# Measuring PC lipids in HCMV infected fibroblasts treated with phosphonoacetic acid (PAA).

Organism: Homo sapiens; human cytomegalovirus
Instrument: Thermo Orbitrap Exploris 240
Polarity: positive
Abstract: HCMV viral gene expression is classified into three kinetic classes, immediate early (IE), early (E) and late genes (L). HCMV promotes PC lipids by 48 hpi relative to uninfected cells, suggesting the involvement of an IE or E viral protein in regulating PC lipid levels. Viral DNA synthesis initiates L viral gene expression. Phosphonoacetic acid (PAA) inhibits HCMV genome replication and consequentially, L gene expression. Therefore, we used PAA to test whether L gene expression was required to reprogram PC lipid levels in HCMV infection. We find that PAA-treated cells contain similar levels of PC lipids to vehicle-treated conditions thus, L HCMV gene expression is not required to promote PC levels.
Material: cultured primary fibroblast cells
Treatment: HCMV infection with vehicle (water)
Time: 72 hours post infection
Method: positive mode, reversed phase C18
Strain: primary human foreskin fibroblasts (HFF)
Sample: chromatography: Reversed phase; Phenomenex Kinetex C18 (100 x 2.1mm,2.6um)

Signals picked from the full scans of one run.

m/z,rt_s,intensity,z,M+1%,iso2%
1393.9941,607,1.0e5,-,-,-
610.6242,607,7.9e4,-,-,-
530.4200,607,7.2e4,-,-,-
1443.0064,608,1.1e5,1,112,-
1198.3925,609,1.2e5,1,118,-
951.7601,609,9.8e4,-,-,-
1397.9440,609,9.3e4,-,-,-
1467.0052,609,8.1e4,-,-,-
355.0696,609,7.3e4,-,-,-
718.8369,609,7.1e4,-,-,-
660.6142,609,2.1e5,-,-,-
884.7463,609,8.7e4,-,-,-
1426.9740,609,7.0e4,-,-,-
813.5447,609,6.2e4,-,-,-
902.7478,610,1.9e5,-,-,-
1392.9901,610,1.2e5,-,-,-
734.5665,610,8.6e4,-,-,-
556.4421,610,6.8e4,-,-,-
926.7568,611,6.3e5,1,65,-
858.7302,611,8.1e4,-,-,-
859.7346,611,7.6e4,-,-,-
1419.0055,612,7.2e5,1,98,55
630.6182,612,5.0e5,1,47,-
901.7448,613,4.5e5,-,-,-
953.7749,613,1.6e5,-,-,-
1467.9258,613,1.3e5,1,79,63
1398.9494,613,8.3e4,-,-,-
1423.9610,614,4.6e5,1,89,50
248.0254,614,1.1e5,-,-,-
680.7025,614,9.6e4,-,-,-
1445.9435,615,2.4e5,1,79,-
1401.9795,616,1.9e5,1,89,55
952.7713,616,1.2e5,-,-,-
787.6037,616,1.0e5,-,-,-
311.2345,616,9.9e4,-,-,-
447.3466,616,8.4e4,-,-,-
517.4467,616,7.5e4,-,-,-
300.0722,616,7.5e4,-,-,-
815.5861,616,6.7e4,-,-,-
467.4935,616,6.6e4,-,-,-
424.8968,617,9.3e4,-,-,-
760.8212,617,6.7e4,-,-,-
582.8621,618,6.9e4,-,-,-
875.7280,618,6.1e4,-,-,-
1469.0218,619,1.2e5,1,88,-
1428.9995,619,1.1e5,-,-,-
468.3888,619,7.0e4,-,-,-
976.7724,620,1.0e5,1,57,-
312.3261,620,9.1e4,-,-,-
443.2196,620,8.5e4,-,-,-
1493.9408,620,7.9e4,1,105,66
324.2467,620,6.6e4,-,-,-
1445.0211,621,4.3e5,1,76,-
1449.9760,621,2.5e5,1,97,45
724.6818,621,1.3e5,-,-,-
1471.9593,621,1.1e5,1,107,-
624.8467,621,1.0e5,-,-,-
577.4208,621,9.4e4,-,-,-
306.2904,621,8.7e4,-,-,-
808.7754,621,7.2e4,-,-,-
766.7280,622,9.4e4,-,-,-
1435.0280,622,7.4e4,-,-,-
438.3789,622,7.0e4,-,-,-
700.2536,622,6.1e4,-,-,-
1427.9934,623,1.1e5,-,-,-
510.0519,623,7.3e4,-,-,-
205.0859,623,6.9e4,-,-,-
1438.9798,624,8.0e4,-,-,-
251.1642,625,9.0e4,-,-,-
533.4394,625,7.3e4,-,-,-
705.4214,625,6.0e4,-,-,-
1433.0217,626,1.3e5,1,115,-
750.6969,626,1.3e5,-,-,-
488.8722,626,9.6e4,-,-,-
950.7561,626,6.9e4,-,-,-
544.1379,626,6.5e4,-,-,-
1471.0362,627,2.3e5,1,79,-
1274.4130,627,1.7e5,-,-,-
1476.9939,627,1.2e5,-,-,-
835.2393,627,8.8e4,-,-,-
907.2601,628,1.1e5,-,-,-
422.3265,628,9.8e4,-,-,-
1498.9783,628,8.9e4,-,-,-
1421.0199,629,2.5e5,1,81,46
239.2248,629,1.1e5,-,-,-
746.6059,629,1.1e5,-,-,-
787.6040,629,1.0e5,-,-,-
550.4096,629,7.8e4,-,-,-
896.7489,630,1.3e5,-,-,-
1448.9641,630,8.3e4,-,-,-
594.6010,630,6.3e4,-,-,-
812.6549,631,4.5e5,1,55,-
1425.9751,631,1.7e5,1,65,-
854.7015,631,1.3e5,-,-,-
882.7327,631,1.3e5,-,-,-
1403.9961,631,9.0e4,1,69,-
817.6103,631,6.9e4,-,-,-
562.4466,631,6.5e4,-,-,-
782.5670,631,6.0e4,-,-,-
226.1995,632,1.1e5,-,-,-
